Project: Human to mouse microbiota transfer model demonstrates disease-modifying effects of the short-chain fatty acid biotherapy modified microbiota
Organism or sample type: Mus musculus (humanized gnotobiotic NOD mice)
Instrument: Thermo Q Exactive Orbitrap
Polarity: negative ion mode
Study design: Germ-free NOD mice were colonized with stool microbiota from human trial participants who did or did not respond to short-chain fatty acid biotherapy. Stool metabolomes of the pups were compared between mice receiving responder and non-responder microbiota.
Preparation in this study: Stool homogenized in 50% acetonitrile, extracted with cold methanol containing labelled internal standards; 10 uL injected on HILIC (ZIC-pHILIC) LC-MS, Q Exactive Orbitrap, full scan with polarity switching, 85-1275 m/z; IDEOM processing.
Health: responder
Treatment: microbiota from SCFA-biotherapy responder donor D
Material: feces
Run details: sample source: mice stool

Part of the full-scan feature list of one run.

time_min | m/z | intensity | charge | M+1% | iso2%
11.56 | 344.1654 | 4.6e5 | 1 | 28 | -
11.56 | 239.0675 | 3.4e5 | - | - | -
11.56 | 353.0841 | 2.6e5 | - | - | -
11.56 | 577.3266 | 2.2e5 | - | - | -
11.57 | 203.0131 | 3.5e5 | - | - | -
11.57 | 365.1446 | 3.0e5 | - | - | -
11.57 | 290.0619 | 2.3e5 | - | - | -
11.59 | 186.0769 | 6.6e5 | - | - | -
11.59 | 170.0571 | 6.6e5 | - | - | -
11.59 | 225.0645 | 5.7e5 | - | - | -
11.59 | 411.2034 | 3.7e5 | - | - | -
11.59 | 410.1312 | 3.1e5 | - | - | -
11.59 | 741.4949 | 2.7e5 | - | - | -
11.59 | 276.0494 | 2.4e5 | - | - | -
11.59 | 416.0867 | 2.1e5 | - | - | -
11.59 | 202.1196 | 2.0e5 | - | - | -
11.60 | 259.1299 | 1.9e6 | 1 | 12 | -
11.60 | 283.0784 | 1.6e6 | - | - | -
11.60 | 258.1096 | 4.2e5 | - | - | -
11.60 | 185.0931 | 3.8e5 | - | - | -
11.60 | 87.0087 | 2.9e5 | - | - | -
11.60 | 339.1188 | 2.8e5 | - | - | -
11.60 | 348.0965 | 2.1e5 | - | - | -
11.62 | 275.0891 | 4.4e5 | - | - | -
11.62 | 268.0941 | 3.5e5 | - | - | -
11.62 | 345.0980 | 3.2e5 | - | - | -
11.62 | 321.0607 | 2.8e5 | - | - | -
11.62 | 215.1100 | 2.2e5 | - | - | -
11.63 | 128.0350 | 2.0e6 | 1 | 7 | -
11.63 | 187.1087 | 1.0e6 | - | - | -
11.63 | 346.0804 | 4.0e5 | - | - | -
11.63 | 222.0708 | 3.2e5 | - | - | -
11.63 | 256.1666 | 2.6e5 | - | - | -
11.65 | 205.0717 | 1.9e6 | 1 | 9 | -
11.65 | 253.0354 | 1.8e6 | 1 | 13 | -
11.65 | 329.1028 | 1.7e6 | 1 | 16 | -
11.65 | 147.0298 | 1.2e6 | - | - | -
11.65 | 129.0193 | 7.9e5 | - | - | -
11.65 | 285.0940 | 6.7e5 | - | - | -
11.65 | 254.1147 | 3.0e5 | - | - | -
11.65 | 325.0901 | 2.2e5 | - | - | -
11.65 | 100.0403 | 2.0e5 | - | - | -
11.66 | 198.0883 | 4.2e5 | - | - | -
11.66 | 249.1091 | 3.0e5 | - | - | -
11.68 | 153.5409 | 4.2e5 | - | - | -
11.69 | 172.9913 | 9.2e5 | - | - | -
11.69 | 288.0711 | 9.2e5 | - | - | -
11.69 | 293.0879 | 4.4e5 | - | - | -
11.69 | 228.0514 | 2.7e5 | - | - | -
11.69 | 320.0776 | 2.4e5 | - | - | -
11.69 | 310.0535 | 2.2e5 | - | - | -
11.69 | 351.0866 | 2.1e5 | - | - | -
11.71 | 511.1772 | 4.1e5 | - | - | -
11.71 | 515.1981 | 2.4e5 | - | - | -
11.71 | 277.1290 | 2.2e5 | - | - | -
11.71 | 412.1858 | 2.2e5 | - | - | -
11.71 | 191.0197 | 2.2e5 | - | - | -
11.72 | 211.0721 | 3.0e5 | - | - | -
11.72 | 355.1154 | 2.3e5 | - | - | -
11.72 | 167.0349 | 2.3e5 | - | - | -
11.72 | 334.1133 | 2.0e5 | - | - | -
11.74 | 347.1465 | 8.1e5 | 1 | 18 | -
11.74 | 513.1933 | 3.8e5 | - | - | -
11.75 | 258.0747 | 3.9e5 | - | - | -
11.75 | 269.0782 | 3.7e5 | - | - | -
11.75 | 256.0592 | 3.5e5 | - | - | -
11.75 | 164.0352 | 2.6e5 | - | - | -
11.75 | 205.0539 | 2.2e5 | - | - | -
11.77 | 318.0828 | 1.7e6 | 1 | 16 | -
11.77 | 175.0722 | 7.1e5 | - | - | -
11.77 | 173.0078 | 3.9e5 | - | - | -
11.77 | 133.0506 | 2.6e5 | - | - | -
11.77 | 251.0561 | 2.2e5 | - | - | -
11.77 | 154.0370 | 2.2e5 | - | - | -
11.77 | 173.0694 | 2.0e5 | - | - | -
11.77 | 127.8972 | 2.0e5 | - | - | -
11.78 | 174.0406 | 4.7e5 | - | - | -
11.78 | 432.1503 | 2.2e5 | - | - | -
11.80 | 453.1508 | 2.7e5 | - | - | -
11.80 | 217.0356 | 2.6e5 | - | - | -
11.81 | 329.1468 | 1.8e6 | 1 | 15 | -
11.81 | 274.1409 | 1.2e6 | 1 | 14 | -
11.81 | 339.1922 | 3.3e5 | - | - | -
11.81 | 351.1277 | 2.1e5 | - | - | -
11.83 | 301.0023 | 2.6e5 | - | - | -
11.83 | 399.1507 | 2.5e5 | - | - | -
11.83 | 306.0646 | 2.2e5 | - | - | -
11.83 | 229.1081 | 2.0e5 | - | - | -
11.85 | 319.1153 | 5.8e5 | - | - | -
11.85 | 349.1619 | 4.0e5 | - | - | -
11.85 | 138.0672 | 4.0e5 | - | - | -
11.85 | 563.1393 | 3.2e5 | - | - | -
11.85 | 130.0984 | 2.7e5 | - | - | -
11.86 | 251.0772 | 1.4e6 | - | - | -
11.86 | 152.0294 | 2.4e5 | - | - | -
11.86 | 225.0991 | 2.2e5 | - | - | -
11.88 | 152.9957 | 1.3e6 | - | - | -
11.88 | 182.0570 | 9.8e5 | - | - | -
11.89 | 220.0395 | 1.8e6 | 1 | 13 | -
11.89 | 290.1152 | 2.9e5 | - | - | -
11.91 | 264.0608 | 3.1e5 | - | - | -
11.92 | 250.0389 | 6.3e5 | - | - | -
11.92 | 505.1675 | 3.9e5 | - | - | -
11.92 | 138.0560 | 2.8e5 | - | - | -
11.92 | 261.0975 | 2.8e5 | - | - | -
11.92 | 121.0506 | 2.3e5 | - | - | -
11.92 | 368.0983 | 2.0e5 | - | - | -
11.94 | 431.0825 | 7.0e5 | - | - | -
11.94 | 123.0451 | 2.6e5 | - | - | -
11.95 | 214.0720 | 1.9e6 | 1 | 12 | -
11.95 | 173.0817 | 1.5e6 | 1 | 12 | -
11.95 | 312.0700 | 1.2e6 | 1 | 16 | -
11.95 | 218.0666 | 1.2e6 | - | - | -
11.95 | 317.0815 | 7.2e5 | - | - | -
11.95 | 215.0925 | 6.6e5 | - | - | -
11.95 | 273.1093 | 5.9e5 | - | - | -
11.95 | 176.0351 | 5.8e5 | - | - | -
11.95 | 581.1820 | 5.0e5 | 1 | 33 | -
11.95 | 137.0607 | 4.6e5 | - | - | -
11.95 | 311.1375 | 4.2e5 | - | - | -
11.95 | 299.1245 | 3.2e5 | - | - | -
11.95 | 220.0617 | 2.8e5 | - | - | -
11.95 | 425.1678 | 2.6e5 | - | - | -
11.95 | 371.1450 | 2.5e5 | - | - | -
11.95 | 313.0561 | 2.4e5 | - | - | -
11.95 | 260.0398 | 2.1e5 | - | - | -
11.97 | 374.0708 | 5.0e5 | - | - | -
11.97 | 346.1129 | 2.9e5 | - | - | -
11.97 | 544.1866 | 2.5e5 | - | - | -
11.97 | 304.0411 | 2.2e5 | - | - | -
11.97 | 194.0206 | 2.1e5 | - | - | -
11.98 | 187.0611 | 5.0e5 | - | - | -
11.98 | 290.0612 | 4.2e5 | - | - | -
12.00 | 253.0927 | 1.4e6 | - | - | -
12.00 | 290.1221 | 5.0e5 | - | - | -
12.00 | 237.0616 | 4.6e5 | - | - | -
12.00 | 223.0437 | 2.4e5 | - | - | -
12.00 | 412.1469 | 2.2e5 | - | - | -
12.00 | 321.0617 | 2.2e5 | - | - | -
12.00 | 208.0837 | 2.0e5 | - | - | -
12.01 | 238.0580 | 1.8e6 | - | - | -
12.01 | 274.0554 | 7.1e5 | - | - | -
12.01 | 178.0508 | 5.8e5 | - | - | -
12.01 | 232.0283 | 5.1e5 | - | - | -
12.01 | 234.0380 | 4.4e5 | - | - | -
12.01 | 364.1243 | 3.0e5 | - | - | -
12.01 | 393.1026 | 2.7e5 | - | - | -
12.01 | 407.1652 | 2.6e5 | - | - | -
12.03 | 290.0541 | 5.4e5 | - | - | -
12.03 | 290.1423 | 3.8e5 | - | - | -
12.03 | 255.0506 | 2.9e5 | - | - | -
12.03 | 165.0767 | 2.5e5 | - | - | -
12.03 | 297.1458 | 2.4e5 | - | - | -
12.04 | 157.0253 | 2.3e5 | - | - | -
12.04 | 132.0301 | 2.2e5 | - | - | -
12.06 | 203.0672 | 1.3e6 | - | - | -
12.06 | 440.1404 | 2.6e5 | - | - | -
12.06 | 208.0606 | 2.3e5 | - | - | -
12.06 | 237.0879 | 2.3e5 | - | - | -
12.06 | 353.1465 | 2.1e5 | - | - | -
12.07 | 94.9805 | 1.8e6 | - | - | -
12.07 | 185.0568 | 4.3e5 | - | - | -
12.07 | 305.0210 | 4.0e5 | - | - | -
12.07 | 206.0669 | 3.0e5 | - | - | -
12.07 | 113.0356 | 2.6e5 | - | - | -
12.07 | 150.0554 | 2.4e5 | - | - | -
12.09 | 211.0281 | 2.0e6 | - | - | -
12.09 | 323.0836 | 1.5e6 | - | - | -
12.09 | 249.0615 | 1.2e6 | - | - | -
12.09 | 160.0403 | 3.4e5 | - | - | -
12.09 | 399.0829 | 3.0e5 | - | - | -
12.09 | 119.0481 | 2.4e5 | - | - | -
12.09 | 334.0524 | 2.4e5 | - | - | -
12.10 | 204.0300 | 1.5e6 | - | - | -
12.10 | 244.0461 | 1.2e6 | - | - | -
12.10 | 243.1236 | 7.6e5 | - | - | -
12.10 | 205.0538 | 2.9e5 | - | - | -
12.10 | 372.1503 | 2.5e5 | - | - | -
12.10 | 345.1299 | 2.1e5 | - | - | -
12.10 | 362.1289 | 2.1e5 | - | - | -
12.12 | 119.0348 | 9.6e5 | - | - | -
12.12 | 149.0580 | 5.4e5 | - | - | -
12.12 | 240.0875 | 4.1e5 | - | - | -
12.12 | 383.1069 | 2.2e5 | - | - | -
12.13 | 207.0399 | 2.2e5 | - | - | -
12.15 | 372.0256 | 1.3e6 | 1 | 17 | -
12.15 | 239.1034 | 1.1e6 | - | - | -
12.15 | 231.0872 | 8.9e5 | - | - | -
12.15 | 171.0275 | 8.3e5 | - | - | -
12.15 | 263.0347 | 4.1e5 | - | - | -
12.15 | 345.0660 | 3.4e5 | - | - | -
12.15 | 162.0771 | 3.1e5 | - | - | -
12.15 | 252.0497 | 3.0e5 | - | - | -
12.15 | 283.9871 | 2.8e5 | - | - | -
12.15 | 324.0882 | 2.4e5 | - | - | -
12.16 | 316.1155 | 1.1e6 | - | - | -
12.16 | 361.1260 | 9.7e5 | - | - | -
12.16 | 157.0617 | 4.6e5 | - | - | -
12.16 | 407.0681 | 2.2e5 | - | - | -
12.16 | 301.0573 | 2.1e5 | - | - | -
